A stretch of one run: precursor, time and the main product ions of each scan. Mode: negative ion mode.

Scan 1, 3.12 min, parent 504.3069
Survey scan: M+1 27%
[152.9991, 5]
[168.0471, 8]
[224.0664, 5]
[227.1965, 11]
[242.0804, 8]
[279.2342, 100]
[280.2471, 8]
[305.2495, 11]
[307.2585, 8]
[452.2648, 8]

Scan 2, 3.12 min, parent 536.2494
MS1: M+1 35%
[88.0015, 4]
[224.0706, 9]
[242.0739, 4]
[253.2088, 4]
[279.2318, 100]
[281.2524, 61]
[478.2734, 9]
[478.2888, 17]
[504.2988, 13]
[536.2428, 17]

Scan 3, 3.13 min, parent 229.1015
[41.9969, 46]
[46.9964, 15]
[58.9737, 15]
[74.0278, 31]
[82.0157, 31]
[83.0254, 31]
[91.0566, 100]
[97.0062, 31]
[114.0360, 31]
[117.0339, 31]

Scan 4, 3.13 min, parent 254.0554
[42.9990, 33]
[91.0540, 100]
[110.0339, 33]
[128.0342, 33]
[131.0568, 33]
[143.0659, 33]
[197.9565, 67]
[199.9444, 33]

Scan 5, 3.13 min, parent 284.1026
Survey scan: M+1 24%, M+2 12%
[41.9997, 33]
[92.9272, 100]
[94.9195, 33]

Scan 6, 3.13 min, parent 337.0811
[111.0606, 100]
[116.0525, 100]
[118.0378, 50]
[142.0694, 100]
[156.0628, 50]
[156.0733, 50]
[181.0737, 100]
[181.0812, 50]
[197.0719, 50]
[209.0138, 50]

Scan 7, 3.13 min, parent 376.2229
[46.9964, 100]
[59.0104, 50]
[74.0206, 50]
[88.0397, 50]
[98.0553, 50]
[115.0888, 50]
[116.0691, 50]
[130.0870, 50]
[159.0896, 100]
[203.0780, 100]

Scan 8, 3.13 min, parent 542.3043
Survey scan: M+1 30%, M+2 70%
[253.2178, 100]
[254.2160, 7]
[267.2314, 13]
[281.2501, 99]
[282.2524, 7]
[478.2949, 12]
[478.3195, 7]
[479.3003, 7]
[492.3201, 18]
[492.3606, 12]

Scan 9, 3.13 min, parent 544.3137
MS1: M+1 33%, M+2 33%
[253.2155, 24]
[267.2268, 59]
[269.2451, 47]
[281.2383, 24]
[281.2571, 24]
[492.3232, 100]
[492.3481, 47]
[494.3175, 47]
[494.3456, 47]
[494.3768, 24]

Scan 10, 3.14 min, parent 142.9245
[42.9999, 100]

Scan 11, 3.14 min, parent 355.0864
[42.9971, 40]
[70.9438, 20]
[72.9377, 20]
[83.0458, 40]
[87.9737, 20]
[120.9778, 60]
[165.0243, 40]
[187.0074, 80]
[229.1299, 100]
[233.0988, 40]

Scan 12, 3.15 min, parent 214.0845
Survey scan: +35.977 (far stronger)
[82.0322, 50]
[82.0399, 100]

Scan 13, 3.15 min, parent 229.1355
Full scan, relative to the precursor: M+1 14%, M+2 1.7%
[41.9996, 39]
[42.0033, 10]
[46.9954, 10]
[74.0229, 10]
[82.0170, 39]
[86.0171, 10]
[91.0552, 100]
[94.9221, 10]
[109.0396, 20]
[117.0354, 20]

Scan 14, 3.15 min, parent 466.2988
[195.9725, 14]
[196.0434, 14]
[227.2006, 41]
[241.2197, 100]
[242.2115, 27]
[255.2362, 76]
[256.2384, 14]
[269.2357, 27]
[452.2765, 27]
[466.2968, 27]

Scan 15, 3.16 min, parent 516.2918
[92.9272, 5]
[195.9745, 7]
[223.9569, 5]
[224.0705, 12]
[241.2153, 13]
[253.2131, 100]
[254.2113, 5]
[281.2498, 44]
[466.3059, 17]
[478.2853, 13]

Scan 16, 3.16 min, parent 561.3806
[92.9258, 14]
[145.0458, 14]
[241.2197, 42]
[253.2131, 56]
[253.2310, 28]
[466.2999, 28]
[466.3120, 28]
[466.3302, 28]
[478.2730, 28]
[561.3799, 100]

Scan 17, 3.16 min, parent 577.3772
[75.0066, 7]
[466.2968, 7]
[478.3038, 7]
[497.3364, 7]
[561.3600, 22]
[561.3766, 7]
[561.4033, 7]
[577.3795, 100]

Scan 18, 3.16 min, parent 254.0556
[110.0337, 25]
[131.0582, 25]
[199.9580, 100]
[222.0263, 25]
[222.0494, 25]
[222.2567, 25]
[223.0492, 25]
[224.8050, 25]
[225.0031, 25]
[225.1738, 50]

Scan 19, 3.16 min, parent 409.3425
[87.9750, 50]
[92.0622, 100]
[98.0217, 50]
[109.0410, 50]
[125.9423, 50]
[140.9743, 100]
[142.9750, 50]
[144.9712, 50]
[145.0981, 50]
[159.0521, 100]

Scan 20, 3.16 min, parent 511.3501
[134.0461, 50]
[164.9863, 50]
[179.0315, 50]
[256.2427, 100]
[283.2326, 50]
[292.0834, 50]
[336.2718, 50]
[437.2790, 50]
[451.2667, 50]
[511.3529, 50]

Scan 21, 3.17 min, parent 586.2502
[92.9244, 40]
[253.2152, 20]
[260.7882, 20]
[329.2359, 20]
[329.2513, 40]
[353.9872, 20]
[478.3004, 100]
[478.3127, 20]
[526.2896, 60]
[586.2488, 40]

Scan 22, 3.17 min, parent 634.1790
[92.9203, 50]
[287.9676, 50]
[331.2532, 50]
[478.3127, 50]
[526.2928, 50]
[553.1898, 50]
[586.2625, 50]
[598.1792, 100]
[598.2101, 50]

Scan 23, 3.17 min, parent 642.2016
[94.9248, 100]
[140.9743, 100]
[148.8628, 100]
[260.7814, 100]
[262.7820, 100]
[524.2671, 100]
[584.2365, 100]
[606.1545, 100]
[606.2825, 100]
[612.3106, 100]

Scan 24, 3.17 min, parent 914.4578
[588.5237, 5]
[848.4575, 5]
[861.5435, 100]
[862.5213, 15]
[862.5502, 15]
[878.4114, 5]
[878.4697, 15]
[896.0106, 5]

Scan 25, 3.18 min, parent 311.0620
[81.0362, 67]
[83.0483, 67]
[127.0406, 33]
[145.0524, 33]
[165.0097, 33]
[179.0691, 33]
[183.0129, 33]
[197.0637, 33]
[224.0619, 33]
[224.0745, 100]

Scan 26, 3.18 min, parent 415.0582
[83.0483, 40]
[129.0983, 20]
[141.0611, 20]
[198.9420, 20]
[268.9796, 80]
[268.9980, 100]
[337.2826, 20]
[379.0415, 20]
[381.2414, 40]
[396.9758, 20]

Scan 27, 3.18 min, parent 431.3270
[268.9980, 100]
[413.9826, 50]
[431.3258, 100]

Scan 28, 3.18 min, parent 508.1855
[78.9563, 20]
[94.9234, 20]
[134.0478, 100]
[203.9537, 20]
[253.2107, 40]
[258.9241, 20]
[283.2538, 20]
[311.3008, 20]
[431.3199, 20]
[450.2643, 40]

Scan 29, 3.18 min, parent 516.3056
[142.9733, 18]
[144.9678, 18]
[150.8910, 18]
[193.9829, 18]
[195.9763, 27]
[223.9567, 18]
[241.2173, 35]
[268.7953, 18]
[466.2935, 44]
[466.3299, 100]

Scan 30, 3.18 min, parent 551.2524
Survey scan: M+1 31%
[74.0241, 13]
[127.0359, 13]
[144.9661, 13]
[189.0748, 40]
[193.9712, 13]
[195.9704, 13]
[241.2108, 26]
[466.2996, 53]
[507.2242, 100]
[551.2449, 26]

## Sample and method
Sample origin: Homo sapiens
Instrument: ABI Sciex 6600 TripleTOF
Sample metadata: material: Cultured cells; strain: PLC/PRF/5 (PLC) hepatocellular carcinoma cell line; genotype: circLARP2 knockout; chromatography: HILIC; ACQUITY UPLC BEH Amide (100 x 2.1mm,1.7um)
Project: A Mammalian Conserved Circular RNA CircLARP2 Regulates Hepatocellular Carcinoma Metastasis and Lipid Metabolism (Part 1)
